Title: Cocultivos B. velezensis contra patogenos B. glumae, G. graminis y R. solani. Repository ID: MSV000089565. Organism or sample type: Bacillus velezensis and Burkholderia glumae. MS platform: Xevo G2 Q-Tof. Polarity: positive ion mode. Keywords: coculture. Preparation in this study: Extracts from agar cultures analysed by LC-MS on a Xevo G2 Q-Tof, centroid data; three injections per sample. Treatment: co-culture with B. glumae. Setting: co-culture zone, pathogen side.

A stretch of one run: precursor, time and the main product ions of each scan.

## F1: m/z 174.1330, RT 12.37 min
(91.057 31);(115.056 22);(117.061 44);(118.068 21);(130.068 53);(132.083 12);(143.075 23);(144.084 100);(145.088 15);(158.100 40)

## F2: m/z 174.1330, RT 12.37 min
(91.056 24);(115.057 16);(117.061 40);(118.067 16);(130.069 54);(132.083 14);(143.076 22);(144.084 100);(145.089 13);(158.100 36)

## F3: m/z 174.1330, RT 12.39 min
(91.056 28);(115.057 13);(117.060 44);(118.068 19);(130.067 49);(132.083 18);(143.077 25);(144.084 100);(145.090 24);(158.100 38)

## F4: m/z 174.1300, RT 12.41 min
(91.057 21);(103.056 14);(115.057 28);(117.062 43);(118.067 19);(130.068 57);(132.083 18);(144.084 100);(145.089 14);(158.099 34)

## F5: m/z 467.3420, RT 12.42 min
(95.091 1);(149.026 2);(265.181 1);(321.985 1);(323.224 20);(324.228 3);(341.240 1);(467.340 100)

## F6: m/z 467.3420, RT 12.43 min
(149.026 1);(323.223 22);(324.227 2);(467.339 100)

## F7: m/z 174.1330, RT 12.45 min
(91.056 31);(106.068 14);(115.058 22);(117.059 34);(118.067 14);(130.068 36);(143.077 20);(144.084 100);(145.088 27);(158.099 35)

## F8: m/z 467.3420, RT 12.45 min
(83.087 1);(132.080 1);(135.084 1);(149.023 1);(174.132 3);(191.145 1);(207.085 1);(323.225 16);(324.224 2);(467.341 100)

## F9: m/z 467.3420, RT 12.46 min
(132.086 1);(184.123 1);(208.059 1);(281.177 1);(283.190 1);(287.044 1);(323.223 16);(324.207 1);(324.228 3);(467.342 100)

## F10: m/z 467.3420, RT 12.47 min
(95.089 1);(109.106 2);(158.098 1);(174.128 3);(188.137 1);(205.166 1);(323.223 21);(324.223 3);(352.213 1);(467.343 100)

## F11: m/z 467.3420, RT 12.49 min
(93.069 1);(165.124 1);(174.130 2);(239.249 1);(283.187 1);(323.222 30);(323.311 1);(324.233 3);(336.145 1);(467.341 100)

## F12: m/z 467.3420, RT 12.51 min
(135.083 2);(158.100 1);(174.129 2);(187.106 2);(214.162 1);(277.177 1);(317.213 1);(323.223 27);(324.225 3);(467.342 100)

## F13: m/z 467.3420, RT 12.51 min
(93.073 1);(135.082 3);(149.024 1);(174.131 3);(199.144 1);(214.162 2);(323.224 26);(324.228 6);(419.247 1);(467.341 100)

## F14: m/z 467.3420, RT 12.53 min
(135.083 4);(174.130 4);(191.146 5);(199.138 3);(205.172 2);(214.164 2);(323.222 22);(324.225 4);(422.285 1);(467.340 100)

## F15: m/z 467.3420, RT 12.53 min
(116.053 2);(135.081 5);(174.132 5);(191.143 3);(211.129 2);(277.186 3);(283.187 3);(323.224 27);(324.229 5);(467.341 100)

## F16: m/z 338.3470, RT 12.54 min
(81.072 2);(83.088 5);(88.078 15);(95.086 2);(97.104 2);(102.094 9);(116.111 3);(130.124 2);(256.267 100);(257.271 17)

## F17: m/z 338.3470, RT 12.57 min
(81.073 2);(83.089 4);(88.078 13);(95.088 2);(102.093 9);(107.088 2);(116.109 3);(134.099 7);(256.267 100);(257.271 13)

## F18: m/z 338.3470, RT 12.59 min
(81.072 5);(83.090 5);(88.078 15);(93.072 5);(95.087 4);(97.105 4);(102.095 9);(134.100 12);(256.268 100);(257.269 16)

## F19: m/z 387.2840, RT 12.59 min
(184.115 22);(198.131 44);(199.138 100);(214.162 41);(341.205 14);(342.212 24);(357.235 83);(358.240 17);(371.253 28);(387.283 25)

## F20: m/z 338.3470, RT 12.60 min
(83.087 7);(88.079 12);(93.073 5);(97.103 7);(102.094 9);(107.089 5);(121.102 6);(134.099 17);(256.268 100);(257.269 16)

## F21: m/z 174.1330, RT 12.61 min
(91.057 27);(115.057 17);(117.061 44);(118.068 15);(130.068 51);(132.084 16);(143.075 25);(144.084 100);(145.090 14);(158.099 46)

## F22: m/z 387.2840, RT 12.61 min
(184.115 19);(198.131 48);(199.139 100);(214.163 39);(342.212 22);(357.237 91);(358.240 19);(371.252 31);(372.258 15);(387.284 28)

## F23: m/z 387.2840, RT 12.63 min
(184.115 20);(198.131 46);(199.138 100);(214.163 40);(342.212 25);(357.236 85);(358.239 21);(371.252 29);(372.257 15);(387.284 30)

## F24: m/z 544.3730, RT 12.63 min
(134.099 51);(174.130 32);(355.221 12);(395.254 12);(411.284 22);(412.288 10);(421.269 10);(451.315 50);(452.318 19);(544.374 100)

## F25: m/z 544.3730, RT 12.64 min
(134.100 57);(174.131 34);(355.221 10);(371.254 10);(395.253 9);(411.284 24);(421.269 12);(451.314 44);(452.319 17);(544.372 100)

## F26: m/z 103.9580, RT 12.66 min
(64.973 32);(77.039 100);(78.044 92);(79.051 33);(80.054 46);(92.054 68);(93.057 31)

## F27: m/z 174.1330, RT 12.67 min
(91.057 28);(115.057 16);(117.060 42);(118.067 17);(130.068 47);(132.084 17);(143.075 18);(144.084 100);(145.089 13);(158.099 36)

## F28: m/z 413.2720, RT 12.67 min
(95.087 17);(116.056 51);(117.069 37);(123.114 26);(132.083 32);(153.059 29);(172.119 20);(174.131 100);(186.130 22);(383.251 69)

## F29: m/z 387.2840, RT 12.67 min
(184.115 27);(198.130 53);(199.139 100);(214.161 71);(341.206 15);(342.209 19);(357.236 85);(358.235 19);(371.252 28);(387.281 36)

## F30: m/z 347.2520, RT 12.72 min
(118.067 8);(132.083 26);(144.083 11);(145.091 9);(158.098 18);(159.106 8);(174.131 100);(175.135 10);(317.206 6);(347.254 7)

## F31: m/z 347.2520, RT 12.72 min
(118.068 10);(132.083 30);(144.083 11);(145.089 7);(158.099 10);(159.108 8);(174.131 100);(175.135 10);(317.205 6);(347.255 8)

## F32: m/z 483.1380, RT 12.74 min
(174.132 100);(185.045 18);(214.158 27);(282.183 36);(302.192 41);(316.209 18);(323.190 20);(430.274 21);(453.054 17);(463.973 18)

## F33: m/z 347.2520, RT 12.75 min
(117.060 5);(118.067 8);(132.083 26);(144.084 11);(145.090 9);(158.099 13);(159.106 7);(174.131 100);(175.136 7);(347.254 6)

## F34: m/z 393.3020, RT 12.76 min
(95.089 8);(121.032 24);(149.026 100);(150.029 60);(151.032 14);(167.998 8);(174.132 8);(188.032 11);(194.152 9);(393.301 19)

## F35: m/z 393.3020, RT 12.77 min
(93.037 3);(95.087 3);(118.062 3);(121.031 11);(122.037 3);(149.026 100);(150.030 55);(151.031 8);(174.125 2);(188.029 4)

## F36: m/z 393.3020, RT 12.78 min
(93.037 3);(121.031 11);(122.032 4);(149.027 100);(150.030 48);(151.031 5);(174.130 2);(188.026 1);(393.300 2)

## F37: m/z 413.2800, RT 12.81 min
(88.025 11);(91.057 7);(116.054 11);(171.009 42);(174.131 10);(189.020 100);(202.218 7);(301.145 99);(302.145 13);(327.956 7)

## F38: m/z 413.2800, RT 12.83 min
(116.054 15);(158.102 21);(171.009 58);(174.132 17);(189.021 100);(202.214 14);(301.145 79);(302.146 21);(357.229 14);(413.275 52)

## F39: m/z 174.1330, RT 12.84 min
(91.057 22);(115.057 16);(117.060 42);(118.067 21);(130.068 55);(132.083 20);(143.076 19);(144.084 100);(145.088 22);(158.100 47)

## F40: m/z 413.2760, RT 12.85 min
(88.022 16);(116.055 25);(150.135 10);(171.010 23);(174.129 19);(189.020 66);(301.142 100);(302.152 13);(397.260 11);(413.274 22)

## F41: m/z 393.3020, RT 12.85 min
(73.049 2);(93.073 1);(121.031 12);(122.034 4);(149.026 100);(150.030 52);(151.031 6);(252.950 2);(267.004 3);(371.232 1)

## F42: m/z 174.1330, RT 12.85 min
(91.056 29);(115.057 16);(117.061 43);(118.067 19);(130.068 56);(132.084 14);(143.077 29);(144.084 100);(145.090 16);(158.100 35)

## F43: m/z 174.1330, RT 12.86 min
(91.056 34);(115.057 17);(117.061 46);(118.066 18);(130.068 56);(132.083 25);(143.077 24);(144.084 100);(145.090 19);(158.099 40)

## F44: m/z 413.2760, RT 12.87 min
(88.023 29);(116.057 81);(144.086 27);(174.132 96);(189.020 100);(252.961 29);(301.147 74);(326.971 29);(369.231 35);(413.276 66)

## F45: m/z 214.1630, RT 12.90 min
(130.068 25);(143.077 22);(144.084 21);(156.084 25);(157.092 22);(170.099 22);(171.106 21);(182.099 19);(184.116 100);(198.131 37)

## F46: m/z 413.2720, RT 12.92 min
(116.058 34);(118.062 32);(158.095 59);(174.132 38);(189.018 61);(199.142 91);(200.145 94);(214.162 100);(215.171 55);(357.239 34)

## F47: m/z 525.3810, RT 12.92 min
(208.142 1);(323.222 4);(339.216 1);(341.237 1);(381.266 38);(382.269 6);(383.264 1);(525.382 100)

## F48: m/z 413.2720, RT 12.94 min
(116.056 100);(174.131 40);(199.139 48);(200.147 92);(214.161 52);(215.169 51);(301.143 33);(326.972 65);(356.228 41);(357.233 97)

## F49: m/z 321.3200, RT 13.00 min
(69.073 21);(79.057 41);(81.073 62);(83.089 45);(93.073 44);(95.089 100);(97.104 29);(107.088 34);(248.993 39);(265.025 36)

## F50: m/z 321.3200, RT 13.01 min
(69.072 29);(79.057 39);(81.073 75);(83.088 42);(93.073 55);(95.089 100);(97.104 35);(107.088 27);(248.993 49);(265.024 43)

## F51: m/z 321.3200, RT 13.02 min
(67.056 29);(79.057 36);(81.073 71);(83.089 36);(93.072 46);(95.088 100);(97.104 40);(109.105 31);(248.993 35);(265.026 29)

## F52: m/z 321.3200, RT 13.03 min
(69.072 29);(79.057 40);(81.073 67);(83.089 39);(93.073 59);(95.088 100);(97.104 32);(109.104 34);(248.992 66);(265.024 49)

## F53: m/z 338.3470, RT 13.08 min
(69.072 61);(79.057 55);(81.072 66);(83.088 100);(93.073 99);(95.088 93);(97.068 43);(97.104 85);(107.087 62);(121.104 44)

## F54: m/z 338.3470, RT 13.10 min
(69.071 58);(79.057 42);(81.072 63);(83.088 100);(93.073 78);(95.088 79);(97.068 46);(97.104 82);(107.088 59);(111.084 43)

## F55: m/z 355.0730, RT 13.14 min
(73.049 74);(207.109 33);(248.148 18);(250.971 100);(251.971 16);(252.955 39);(262.162 20);(263.171 17);(267.003 85);(268.984 26)

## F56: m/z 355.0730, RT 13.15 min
(73.049 76);(207.107 26);(248.145 17);(250.971 100);(252.956 43);(263.168 26);(267.003 77);(268.002 17);(268.984 20);(298.140 19)

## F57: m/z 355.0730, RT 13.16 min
(73.050 83);(207.108 23);(248.147 14);(250.973 100);(251.973 16);(252.953 57);(267.004 91);(268.004 16);(268.987 29);(298.138 15)

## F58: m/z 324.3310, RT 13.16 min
(84.084 2);(86.099 48);(87.102 2);(140.110 2);(142.126 2);(156.139 3);(250.976 2);(267.013 1);(268.993 1);(324.331 100)

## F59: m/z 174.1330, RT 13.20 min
(91.057 29);(115.058 23);(117.061 36);(118.067 20);(130.068 56);(132.084 15);(143.076 27);(144.084 100);(145.090 17);(158.099 38)

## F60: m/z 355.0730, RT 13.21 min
(73.050 100);(74.051 9);(222.941 14);(250.972 97);(251.971 17);(252.956 41);(267.004 96);(267.997 13);(268.986 31);(342.219 10)

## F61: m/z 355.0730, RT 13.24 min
(73.050 80);(174.132 10);(222.941 24);(250.972 100);(251.971 24);(252.953 48);(267.006 73);(268.005 25);(268.985 36);(341.197 12)

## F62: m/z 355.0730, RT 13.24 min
(73.050 100);(250.973 100);(251.970 29);(252.959 62);(267.004 81);(268.007 32);(268.982 42);(313.331 18);(339.191 20);(341.201 18)

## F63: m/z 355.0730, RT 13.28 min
(73.050 75);(174.131 91);(193.066 28);(250.969 98);(251.972 46);(252.951 90);(267.003 85);(268.000 34);(268.984 54);(313.332 100)

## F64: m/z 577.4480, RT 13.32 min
(73.049 48);(81.073 51);(95.088 89);(155.147 73);(185.157 68);(267.004 100);(281.054 40);(383.319 97);(449.291 61);(537.341 100)

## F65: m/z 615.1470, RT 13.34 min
(95.088 1);(155.152 1);(174.131 2);(214.164 2);(269.003 1);(383.320 2);(405.298 1);(411.286 2);(577.453 1);(615.146 100)

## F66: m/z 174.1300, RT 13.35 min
(91.056 31);(115.057 13);(117.061 41);(118.069 25);(130.067 51);(132.085 18);(143.075 26);(144.084 100);(145.090 14);(158.098 35)

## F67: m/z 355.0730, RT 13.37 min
(73.048 63);(250.972 100);(252.962 27);(258.129 36);(260.149 38);(267.008 60);(272.146 46);(273.157 20);(286.165 23);(302.195 24)

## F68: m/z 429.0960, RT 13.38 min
(73.049 58);(147.069 100);(148.067 12);(149.048 41);(207.035 12);(230.252 47);(324.993 29);(326.992 12);(341.019 15);(415.147 14)

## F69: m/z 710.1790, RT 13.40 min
(174.130 5);(291.242 1);(347.223 52);(348.223 7);(403.244 7);(404.253 2);(683.488 18);(684.498 5);(708.179 4);(710.174 100)

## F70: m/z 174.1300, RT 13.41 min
(91.056 35);(115.058 14);(117.060 48);(118.068 26);(130.067 56);(132.083 21);(143.075 21);(144.084 100);(145.088 18);(158.099 47)

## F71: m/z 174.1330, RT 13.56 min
(91.057 36);(103.055 15);(115.057 15);(117.060 36);(118.067 29);(130.070 53);(143.075 23);(144.083 100);(145.088 17);(158.099 40)

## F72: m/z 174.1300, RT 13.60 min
(91.056 31);(115.059 19);(117.060 49);(118.065 25);(130.068 60);(132.085 16);(143.076 29);(144.084 100);(145.091 17);(158.100 46)

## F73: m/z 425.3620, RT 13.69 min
(81.072 11);(109.104 7);(121.067 7);(136.091 7);(137.098 18);(164.086 12);(165.094 100);(166.097 29);(203.110 9);(425.365 18)

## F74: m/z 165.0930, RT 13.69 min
(67.059 12);(77.041 38);(78.044 8);(79.057 30);(91.057 34);(103.058 11);(107.053 100);(115.058 8);(121.067 22);(122.076 32)

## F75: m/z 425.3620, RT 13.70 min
(81.073 10);(95.088 7);(109.104 7);(121.068 7);(137.099 15);(164.087 11);(165.094 100);(166.097 31);(203.110 8);(425.365 30)

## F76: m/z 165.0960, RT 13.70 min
(77.041 53);(79.057 25);(91.057 58);(103.058 18);(107.052 100);(108.055 19);(119.088 18);(121.062 28);(122.074 42);(127.057 19)

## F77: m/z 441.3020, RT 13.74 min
(81.074 11);(95.088 26);(102.950 11);(109.102 20);(130.996 17);(132.008 11);(165.092 13);(171.013 100);(200.071 29);(239.077 17)

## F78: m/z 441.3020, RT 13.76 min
(102.951 14);(130.994 14);(132.003 9);(171.014 100);(173.844 5);(199.058 11);(200.066 25);(239.078 8);(267.116 9);(337.902 3)

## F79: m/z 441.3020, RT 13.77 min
(95.090 6);(102.950 9);(130.993 9);(132.002 7);(171.014 100);(174.131 5);(199.057 8);(200.065 39);(239.076 17);(267.124 9)

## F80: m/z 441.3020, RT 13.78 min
(81.073 7);(102.950 6);(103.958 7);(130.996 7);(132.006 4);(171.013 100);(199.056 9);(200.064 26);(239.076 9);(413.263 5)

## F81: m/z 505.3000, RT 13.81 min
(132.002 13);(199.056 16);(200.064 47);(201.063 10);(202.064 13);(265.104 10);(267.117 16);(471.310 100);(472.314 29);(473.308 48)

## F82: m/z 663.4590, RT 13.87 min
(327.082 33);(328.084 4);(383.144 57);(384.148 11);(439.207 87);(440.211 21);(495.270 100);(496.274 31);(551.334 12);(552.336 4)

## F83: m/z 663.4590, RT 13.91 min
(327.082 31);(328.087 4);(383.145 54);(384.148 9);(439.208 83);(440.212 19);(495.271 100);(496.273 29);(551.333 10);(552.340 3)

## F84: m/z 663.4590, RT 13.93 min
(327.082 30);(383.145 49);(384.147 8);(439.207 74);(440.211 16);(495.271 100);(496.273 24);(497.273 3);(551.335 9);(552.342 3)

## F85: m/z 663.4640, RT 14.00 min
(115.090 8);(327.083 29);(383.143 43);(384.149 8);(439.208 68);(440.213 14);(495.270 100);(496.270 26);(551.337 11);(552.337 5)

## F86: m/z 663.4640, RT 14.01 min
(115.090 11);(174.130 13);(327.081 30);(383.145 60);(384.146 10);(439.207 90);(440.209 27);(495.270 100);(496.274 38);(551.323 11)

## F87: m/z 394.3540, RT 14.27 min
(94.068 1);(106.068 8);(134.099 99);(135.103 8);(281.214 1);(322.257 9);(323.264 6);(352.209 1);(382.255 5);(394.353 100)

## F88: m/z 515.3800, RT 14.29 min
(91.057 1);(134.063 6);(136.042 8);(229.124 3);(281.054 1);(287.166 23);(288.170 4);(404.127 8);(405.133 1);(515.377 100)

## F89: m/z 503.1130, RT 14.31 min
(73.049 15);(131.999 14);(147.069 72);(149.049 19);(150.048 14);(200.064 27);(265.025 47);(281.054 100);(282.058 26);(326.968 28)

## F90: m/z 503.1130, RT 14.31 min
(73.050 31);(147.067 39);(149.048 46);(200.066 29);(214.044 27);(265.021 55);(266.020 26);(281.056 100);(282.051 25);(326.968 40)

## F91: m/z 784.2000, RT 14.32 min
(174.132 1);(207.084 1);(782.177 2);(784.193 100)

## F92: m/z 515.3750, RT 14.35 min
(134.056 2);(134.067 2);(136.044 4);(202.022 2);(248.982 1);(281.055 2);(287.167 23);(288.169 3);(404.126 2);(515.379 100)

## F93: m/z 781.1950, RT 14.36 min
(174.116 1);(385.169 1);(445.724 1);(461.301 1);(465.233 1);(469.339 2);(470.342 1);(550.327 1);(781.196 100)

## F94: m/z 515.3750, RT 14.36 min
(134.062 3);(136.045 2);(199.138 3);(199.969 2);(214.165 2);(287.166 24);(288.170 4);(404.133 4);(405.136 3);(515.378 100)

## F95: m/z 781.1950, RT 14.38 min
(209.027 2);(338.129 1);(338.209 1);(468.274 1);(469.343 3);(470.349 1);(473.250 1);(537.376 1);(692.440 2);(781.195 100)

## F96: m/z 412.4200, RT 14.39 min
(71.089 2);(95.089 3);(109.107 2);(212.242 27);(213.241 4);(226.219 3);(227.205 11);(230.253 100);(231.255 12);(394.415 3)

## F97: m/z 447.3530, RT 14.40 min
(148.068 15);(149.028 40);(150.050 25);(182.092 11);(191.006 11);(207.035 100);(208.035 20);(209.013 13);(209.033 20);(225.046 11)

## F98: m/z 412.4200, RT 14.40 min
(88.020 1);(95.089 2);(212.242 25);(213.242 4);(226.219 2);(227.205 10);(230.252 100);(231.255 12);(232.255 1);(394.407 2)

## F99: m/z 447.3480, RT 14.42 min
(73.049 41);(147.068 81);(149.027 63);(149.047 40);(198.120 37);(207.035 100);(227.037 30);(341.029 28);(435.190 26);(447.349 48)

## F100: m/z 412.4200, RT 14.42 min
(95.089 2);(116.056 1);(212.241 23);(213.246 3);(226.221 2);(227.204 11);(228.203 2);(230.252 100);(231.258 14);(394.409 3)

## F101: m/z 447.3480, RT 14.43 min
(73.047 33);(88.028 16);(147.070 49);(149.030 32);(207.034 100);(209.024 48);(225.047 21);(242.049 24);(325.992 17);(369.094 13)

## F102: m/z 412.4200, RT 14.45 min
(85.105 2);(95.089 5);(212.240 20);(213.242 2);(226.222 2);(227.203 5);(230.252 100);(231.255 12);(232.261 2);(394.407 3)

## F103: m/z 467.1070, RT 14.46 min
(171.113 14);(174.131 10);(200.146 7);(203.065 8);(241.136 11);(280.212 8);(295.139 18);(328.680 9);(355.207 11);(467.106 100)

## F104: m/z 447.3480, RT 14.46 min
(73.050 100);(147.069 40);(148.069 25);(149.026 83);(149.052 28);(207.036 61);(209.036 27);(324.993 27);(341.025 28);(447.348 39)

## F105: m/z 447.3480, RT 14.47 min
(73.049 30);(147.067 44);(148.068 17);(149.028 100);(149.051 36);(191.005 14);(207.034 83);(225.050 19);(326.989 14);(447.348 25)

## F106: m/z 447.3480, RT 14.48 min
(73.051 10);(91.056 9);(147.070 15);(149.027 100);(149.051 15);(207.037 36);(208.026 9);(225.049 16);(326.988 14);(447.348 30)

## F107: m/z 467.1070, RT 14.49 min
(135.097 17);(207.122 44);(269.119 16);(270.279 18);(298.315 24);(327.170 24);(335.170 17);(387.165 20);(432.872 19);(467.109 100)

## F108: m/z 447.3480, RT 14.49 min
(73.050 10);(121.033 12);(144.076 12);(147.071 13);(149.026 100);(149.049 10);(172.112 9);(207.036 26);(208.034 13);(447.354 17)

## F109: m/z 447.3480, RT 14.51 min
(73.049 6);(121.029 7);(149.027 100);(149.053 8);(150.027 10);(207.036 21);(209.033 7);(295.957 6);(321.205 8);(447.347 21)

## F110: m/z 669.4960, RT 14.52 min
(165.132 2);(174.130 1);(235.170 1);(289.218 2);(291.241 2);(412.279 1);(469.317 2);(503.289 1);(580.439 2);(669.499 100)

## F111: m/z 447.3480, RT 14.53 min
(121.032 10);(147.067 17);(149.028 100);(207.032 20);(242.057 15);(321.199 10);(328.984 8);(395.204 10);(432.263 9);(447.353 58)

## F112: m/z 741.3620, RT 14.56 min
(149.040 13);(214.165 17);(281.057 22);(478.331 25);(569.455 26);(570.463 24);(722.547 15);(724.546 23);(726.543 100);(727.550 47)

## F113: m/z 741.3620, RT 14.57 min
(214.161 15);(464.319 31);(465.305 16);(465.330 13);(478.314 15);(569.440 19);(726.530 100);(727.534 24);(728.473 17);(728.548 20)

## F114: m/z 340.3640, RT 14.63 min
(88.078 100);(97.068 35);(102.095 71);(116.110 63);(171.104 48);(174.134 44);(186.190 26);(214.223 44);(287.180 26);(325.194 34)

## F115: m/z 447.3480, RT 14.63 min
(93.858 7);(108.090 6);(121.031 7);(130.072 9);(149.025 100);(150.035 11);(231.139 8);(321.210 8);(427.741 13);(447.354 53)

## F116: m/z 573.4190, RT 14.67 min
(91.057 1);(167.996 1);(172.090 1);(287.167 5);(288.169 1);(303.161 2);(323.184 1);(345.209 32);(346.210 4);(573.420 100)

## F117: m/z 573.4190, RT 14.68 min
(167.998 1);(172.089 1);(287.166 7);(288.172 1);(303.162 1);(323.179 1);(345.208 33);(346.211 5);(382.092 1);(573.419 100)

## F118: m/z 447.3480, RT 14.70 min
(130.073 4);(149.026 100);(150.027 7);(158.096 7);(321.208 14);(327.004 5);(343.227 3);(372.246 5);(413.228 3);(447.354 55)
